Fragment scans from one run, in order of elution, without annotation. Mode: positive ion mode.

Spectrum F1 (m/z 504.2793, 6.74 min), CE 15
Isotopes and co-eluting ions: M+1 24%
329.173(100%)
504.281(44%)
330.174(16%)
504.272(15%)
191.934(15%)
186.193(12%)
486.271(8%)
329.204(6%)
328.251(6%)
484.978(5%)
269.174(4%)

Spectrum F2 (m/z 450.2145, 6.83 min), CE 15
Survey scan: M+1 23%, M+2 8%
275.162(100%)
276.163(13%)
277.175(6%)

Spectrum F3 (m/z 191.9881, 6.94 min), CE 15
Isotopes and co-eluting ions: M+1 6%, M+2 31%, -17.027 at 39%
153.067(100%)
119.087(88%)
113.038(62%)
108.060(56%)
157.864(54%)
110.843(48%)
174.071(42%)
151.053(40%)
106.020(40%)
130.000(37%)
107.050(35%)
124.118(33%)
152.096(31%)
182.930(29%)
163.997(27%)

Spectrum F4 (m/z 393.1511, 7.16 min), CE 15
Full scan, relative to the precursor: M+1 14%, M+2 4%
119.087(100%)
141.068(85%)
215.180(81%)
272.225(80%)
131.047(76%)
139.940(67%)
181.089(67%)
147.120(65%)
175.006(63%)
339.129(63%)
161.094(54%)
126.948(52%)
353.157(52%)
149.026(50%)
166.089(46%)
311.062(44%)
314.149(44%)
329.213(43%)

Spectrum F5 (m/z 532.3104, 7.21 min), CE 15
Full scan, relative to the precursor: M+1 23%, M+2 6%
356.281(100%)
532.314(67%)
532.304(27%)
306.951(18%)
357.207(16%)
120.072(14%)
360.222(14%)
283.795(11%)
134.999(10%)
526.431(9%)
144.104(9%)
151.040(9%)
357.198(9%)
127.952(9%)
110.846(8%)
359.223(8%)
341.207(8%)
439.142(8%)

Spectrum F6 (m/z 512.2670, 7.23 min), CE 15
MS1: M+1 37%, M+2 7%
337.236(100%)
337.230(81%)
339.216(46%)
337.269(35%)
339.269(30%)
321.261(24%)
339.251(23%)
189.165(21%)
338.235(21%)
213.168(20%)
199.098(18%)
366.198(18%)
129.072(17%)
102.092(15%)
269.931(15%)
248.158(14%)
175.147(14%)
198.136(14%)

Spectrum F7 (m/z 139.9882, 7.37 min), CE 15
127.283(100%)
112.091(41%)
115.055(32%)

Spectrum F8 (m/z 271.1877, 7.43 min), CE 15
201.048(100%)
224.055(91%)
105.069(85%)
271.188(74%)
117.069(70%)
141.069(65%)
172.924(61%)
199.146(61%)
173.933(59%)
153.068(56%)
116.064(54%)
157.103(54%)
128.048(50%)
230.190(43%)
210.125(41%)
166.942(39%)
208.110(39%)
119.083(38%)

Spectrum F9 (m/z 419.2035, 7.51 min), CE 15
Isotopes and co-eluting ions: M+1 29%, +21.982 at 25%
345.052(100%)
258.022(94%)
131.086(91%)
410.850(91%)
221.132(88%)
219.184(76%)
188.126(73%)
402.195(70%)
403.738(70%)
387.127(67%)
419.204(64%)
283.149(61%)
120.973(55%)
261.152(55%)
337.196(55%)
377.151(55%)
243.166(52%)
177.973(51%)

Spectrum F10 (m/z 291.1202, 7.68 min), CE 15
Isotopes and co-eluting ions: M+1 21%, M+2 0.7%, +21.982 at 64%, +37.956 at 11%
178.080(100%)
230.188(84%)
142.078(75%)
203.087(71%)
275.058(71%)
251.160(59%)
188.121(57%)
169.103(53%)
174.985(53%)
244.950(53%)
133.050(51%)
194.912(51%)
286.786(47%)
155.093(47%)
173.128(43%)
177.024(43%)
124.971(41%)
189.078(41%)

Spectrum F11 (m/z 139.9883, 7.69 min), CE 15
100.959(100%)

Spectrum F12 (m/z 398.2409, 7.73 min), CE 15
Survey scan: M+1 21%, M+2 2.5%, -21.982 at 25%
398.241(100%)

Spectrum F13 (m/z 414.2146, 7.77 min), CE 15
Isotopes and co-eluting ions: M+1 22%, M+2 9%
414.209(100%)
306.671(95%)
312.116(88%)
154.969(77%)
189.124(64%)
133.051(58%)
197.135(55%)
283.236(43%)
167.051(41%)
230.093(41%)
124.993(40%)
110.105(38%)
153.990(38%)
158.036(36%)
300.887(33%)
374.205(31%)
229.050(29%)
262.870(28%)

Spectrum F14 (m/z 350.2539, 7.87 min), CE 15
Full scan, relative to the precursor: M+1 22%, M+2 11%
189.802(100%)
341.103(14%)
115.093(12%)
276.119(9%)
156.871(7%)
196.788(7%)
255.230(7%)
153.080(6%)
228.776(6%)
319.683(6%)
140.814(6%)
247.814(6%)
317.685(5%)
189.053(5%)
115.056(5%)
181.825(5%)
274.192(5%)
327.830(5%)

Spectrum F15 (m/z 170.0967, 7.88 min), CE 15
133.065(100%)
163.024(95%)
154.076(81%)
155.072(81%)
170.101(76%)

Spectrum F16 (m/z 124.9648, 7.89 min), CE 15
110.175(100%)

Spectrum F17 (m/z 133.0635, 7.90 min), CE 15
126.960(100%)
121.089(90%)

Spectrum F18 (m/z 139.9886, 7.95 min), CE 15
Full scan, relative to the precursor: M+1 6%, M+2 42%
127.048(100%)
116.018(84%)
104.976(80%)
116.953(76%)
122.121(76%)
105.851(75%)
100.960(72%)
126.995(60%)
129.864(60%)
127.161(56%)

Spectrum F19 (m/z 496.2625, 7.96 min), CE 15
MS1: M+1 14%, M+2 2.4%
496.261(100%)
477.152(48%)
393.085(32%)
140.036(28%)
323.283(27%)
413.161(27%)
393.810(23%)
184.069(21%)
170.131(20%)
441.238(19%)
446.957(19%)
455.321(19%)
224.035(18%)
407.835(18%)
375.186(17%)
222.229(16%)
241.925(15%)
418.201(15%)

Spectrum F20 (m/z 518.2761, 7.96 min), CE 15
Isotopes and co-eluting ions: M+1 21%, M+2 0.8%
518.272(100%)
240.893(71%)
449.149(69%)
444.034(65%)
261.856(60%)
358.802(54%)
136.082(54%)
495.831(46%)
187.015(40%)
191.035(40%)
368.396(40%)
343.216(35%)
486.264(35%)
256.825(33%)
266.900(33%)
137.088(31%)
184.075(31%)
300.173(31%)

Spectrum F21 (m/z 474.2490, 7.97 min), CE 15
452.692(100%)
143.118(98%)
153.049(66%)
362.310(64%)
339.234(55%)
295.806(53%)
340.147(51%)
391.807(51%)
437.175(45%)
353.797(40%)
379.831(40%)
385.073(40%)
143.985(38%)
326.916(38%)
193.023(34%)
307.680(34%)
407.202(34%)
295.685(32%)

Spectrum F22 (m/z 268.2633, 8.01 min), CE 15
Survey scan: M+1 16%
204.931(100%)
255.784(84%)
178.089(76%)
122.092(65%)
160.069(53%)
179.073(53%)
253.084(43%)
252.965(41%)
257.286(39%)
152.862(37%)
197.127(37%)
133.076(35%)
225.883(35%)
252.178(33%)
179.083(33%)
127.000(31%)
179.063(31%)
165.095(29%)

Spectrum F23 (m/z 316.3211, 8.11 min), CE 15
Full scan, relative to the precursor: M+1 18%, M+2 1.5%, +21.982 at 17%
107.087(100%)
158.104(77%)
193.878(57%)
296.298(55%)
205.078(54%)
156.091(52%)
192.223(50%)
163.004(39%)
316.325(34%)
149.063(32%)

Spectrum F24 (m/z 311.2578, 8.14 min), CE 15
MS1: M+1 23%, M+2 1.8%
121.046(100%)
281.689(65%)
164.799(60%)
298.194(59%)
164.069(56%)
124.982(53%)
153.128(52%)
243.044(52%)
157.015(47%)
152.810(43%)
208.966(43%)
297.321(43%)
309.725(43%)
233.111(42%)
249.886(42%)
245.216(41%)
105.090(40%)
188.210(40%)

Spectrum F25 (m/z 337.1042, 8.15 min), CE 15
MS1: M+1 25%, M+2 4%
212.155(100%)
209.113(59%)
266.128(57%)
153.002(53%)
281.222(53%)
294.682(51%)
321.260(51%)
224.052(47%)
228.103(45%)
324.201(45%)
103.055(39%)
238.099(39%)
255.012(37%)
299.161(37%)
123.082(36%)
177.127(35%)
269.228(35%)
157.104(33%)

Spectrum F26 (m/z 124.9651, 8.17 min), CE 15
110.903(100%)

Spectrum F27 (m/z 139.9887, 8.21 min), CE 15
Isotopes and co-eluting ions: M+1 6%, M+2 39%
111.428(100%)
100.958(52%)
101.828(50%)

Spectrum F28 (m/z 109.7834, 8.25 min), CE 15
109.075(100%)

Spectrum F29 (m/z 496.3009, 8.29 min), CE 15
359.785(100%)
399.077(95%)
435.182(92%)
423.225(90%)
472.358(87%)
104.107(77%)
381.958(77%)
311.256(74%)
285.027(67%)
180.912(64%)
241.110(64%)
328.854(64%)
284.815(59%)
392.762(56%)
373.117(51%)
241.060(49%)
284.230(49%)
311.861(49%)

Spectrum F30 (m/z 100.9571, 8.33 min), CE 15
100.287(100%)
101.448(76%)

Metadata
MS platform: Waters SYNAPT G2-S
